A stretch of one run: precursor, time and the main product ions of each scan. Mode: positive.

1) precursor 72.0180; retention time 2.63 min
strong (>30%): 55.0545 57.0575
medium (5-30%): 56.0497
weak (<5%): 53.0389

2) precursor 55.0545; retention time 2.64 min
strong (>30%): 53.0389 55.0545
medium (5-30%): 53.0025
weak (<5%): 51.0233 51.6902

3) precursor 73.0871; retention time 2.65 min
strong (>30%): 55.0545 56.0578 73.0840
medium (5-30%): 57.0575 58.0609
weak (<5%): 54.0422 57.0532

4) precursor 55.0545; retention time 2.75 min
strong (>30%): 53.0389 55.0545
medium (5-30%): 53.0025
weak (<5%): 51.0233

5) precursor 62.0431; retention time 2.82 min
strong (>30%): 62.0369 62.0432

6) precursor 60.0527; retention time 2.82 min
strong (>30%): 60.0528
weak (<5%): 56.0564

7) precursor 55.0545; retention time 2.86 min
strong (>30%): 53.0389 55.0545
medium (5-30%): 53.0025
weak (<5%): 51.0233

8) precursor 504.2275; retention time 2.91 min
strong (>30%): 72.0806 247.1283
medium (5-30%): 92.0803 148.0600
weak (<5%): 109.1490 247.1544 308.9505

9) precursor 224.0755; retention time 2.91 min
strong (>30%): 139.9821 156.9974 199.0443 201.0597
medium (5-30%): 92.0808 116.9659 142.9819 159.0130 182.0289 185.0283 197.0291 208.0321
weak (<5%): 72.0051 72.0208 106.8673 178.0717

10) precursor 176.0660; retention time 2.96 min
strong (>30%): 72.0807 73.0840 86.0347
medium (5-30%): 104.0453
weak (<5%): 55.0545 56.0577 176.0679

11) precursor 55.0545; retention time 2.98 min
strong (>30%): 53.0389 55.0545
medium (5-30%): 53.0025

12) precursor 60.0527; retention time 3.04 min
strong (>30%): 60.0446 60.0527 60.0810

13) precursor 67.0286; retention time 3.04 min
strong (>30%): 56.9651 65.0385 67.0292
medium (5-30%): 65.2820

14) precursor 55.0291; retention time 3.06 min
strong (>30%): 53.0025 53.0389
medium (5-30%): 51.0233

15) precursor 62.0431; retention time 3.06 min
strong (>30%): 62.0432
weak (<5%): 59.5212

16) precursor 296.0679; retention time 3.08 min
strong (>30%): 136.0756
medium (5-30%): 133.0606 223.9624 236.9704 262.0704 279.0969
weak (<5%): 87.0553 147.0441 159.0279 192.9805

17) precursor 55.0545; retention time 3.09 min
strong (>30%): 53.0389 55.0545
medium (5-30%): 53.0025
weak (<5%): 51.0232

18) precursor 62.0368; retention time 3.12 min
strong (>30%): 62.0369
medium (5-30%): 59.5215
weak (<5%): 53.8469

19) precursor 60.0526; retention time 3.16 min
strong (>30%): 60.0446 60.0527 60.0810

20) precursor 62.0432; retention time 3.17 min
strong (>30%): 62.0432
weak (<5%): 53.8225 57.4179 59.5213

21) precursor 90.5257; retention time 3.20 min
strong (>30%): 72.9371
medium (5-30%): 71.9291 72.0806 73.0466
weak (<5%): 54.0341 55.9345 61.0104 62.9900 62.9999 81.0001

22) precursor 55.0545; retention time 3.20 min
strong (>30%): 53.0389 55.0545
medium (5-30%): 53.0025
weak (<5%): 51.0233

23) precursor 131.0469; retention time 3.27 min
strong (>30%): 85.0475
medium (5-30%): 84.0443

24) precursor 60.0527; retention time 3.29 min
strong (>30%): 60.0446 60.0527
medium (5-30%): 60.0810

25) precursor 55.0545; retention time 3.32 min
strong (>30%): 53.0389 55.0545
medium (5-30%): 53.0025

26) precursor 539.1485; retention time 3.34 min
strong (>30%): 246.0402 316.0998
medium (5-30%): 226.0689 269.7470 298.0883 299.0728 316.1355 410.1024
weak (<5%): 62.0430 126.0431 185.8148 191.1094

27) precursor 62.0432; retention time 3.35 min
strong (>30%): 62.0369 62.0432

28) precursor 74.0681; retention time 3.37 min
strong (>30%): 56.0498 56.0578 57.0337
medium (5-30%): 57.0449 74.0679
weak (<5%): 54.0422 55.9346

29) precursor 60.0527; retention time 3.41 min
strong (>30%): 60.0527
weak (<5%): 54.0060

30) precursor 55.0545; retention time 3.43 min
strong (>30%): 53.0389 55.0545
medium (5-30%): 53.0026
weak (<5%): 51.0233 51.0345

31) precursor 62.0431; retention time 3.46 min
strong (>30%): 62.0432
weak (<5%): 59.3411

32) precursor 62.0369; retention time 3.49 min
strong (>30%): 62.0369
weak (<5%): 55.6612 55.8911 59.3232 59.5211

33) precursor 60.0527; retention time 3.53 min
strong (>30%): 60.0446 60.0527 60.0810
weak (<5%): 58.9748 59.9306

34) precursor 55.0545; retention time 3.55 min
strong (>30%): 53.0389 55.0545
medium (5-30%): 53.0025
weak (<5%): 51.0232

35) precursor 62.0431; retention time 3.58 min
strong (>30%): 62.0432
weak (<5%): 53.5282 59.5214

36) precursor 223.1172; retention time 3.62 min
strong (>30%): 61.0398
medium (5-30%): 92.0812 207.0316
weak (<5%): 67.0229 82.9573 91.0573 99.1351 133.0126 156.0018 176.9848

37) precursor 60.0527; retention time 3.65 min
strong (>30%): 60.0527
weak (<5%): 51.9196 54.0060

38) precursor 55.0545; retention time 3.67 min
strong (>30%): 53.0389 55.0545
medium (5-30%): 53.0026
weak (<5%): 51.0233

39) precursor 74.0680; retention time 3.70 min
strong (>30%): 56.0498 56.0578
medium (5-30%): 55.9347 57.0338 74.0679
weak (<5%): 54.0423 57.0449 63.9895

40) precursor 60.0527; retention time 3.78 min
strong (>30%): 60.0527
weak (<5%): 53.9355 54.0059

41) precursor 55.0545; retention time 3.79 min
strong (>30%): 53.0389 55.0545
medium (5-30%): 53.0025
weak (<5%): 51.0233

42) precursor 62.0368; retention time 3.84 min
strong (>30%): 62.0369
weak (<5%): 57.9260

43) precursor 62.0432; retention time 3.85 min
strong (>30%): 62.0432
weak (<5%): 50.3961 59.5213

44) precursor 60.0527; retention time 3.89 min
strong (>30%): 60.0527
weak (<5%): 53.9337 54.0059 54.9743

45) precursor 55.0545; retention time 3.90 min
strong (>30%): 53.0389 55.0545
medium (5-30%): 53.0026
weak (<5%): 51.0107 51.0233 51.9571

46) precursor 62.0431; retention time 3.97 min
strong (>30%): 62.0432
weak (<5%): 50.1003 59.5213

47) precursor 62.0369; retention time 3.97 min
strong (>30%): 62.0369
weak (<5%): 57.2988 59.5214

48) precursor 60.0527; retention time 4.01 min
strong (>30%): 60.0527
weak (<5%): 54.0057

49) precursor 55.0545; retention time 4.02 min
strong (>30%): 53.0389 55.0545
medium (5-30%): 53.0025
weak (<5%): 51.0233

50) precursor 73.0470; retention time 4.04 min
strong (>30%): 55.0545
medium (5-30%): 55.0181
weak (<5%): 53.0389 58.0417

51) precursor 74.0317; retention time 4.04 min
strong (>30%): 56.0498 56.0579
medium (5-30%): 55.9347 56.0215 57.0338 74.0317
weak (<5%): 54.0422 56.9652 57.0450

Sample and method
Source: Homo sapiens
Preparation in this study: UHPLC-MS/MS on Vanquish with Q-Exactive Orbitrap, positive polarity, data-dependent MS2 with different intensity/exclusion settings (IE0, IE1, IE2); pooled reference materials.
Material: vaginal fluid
Method: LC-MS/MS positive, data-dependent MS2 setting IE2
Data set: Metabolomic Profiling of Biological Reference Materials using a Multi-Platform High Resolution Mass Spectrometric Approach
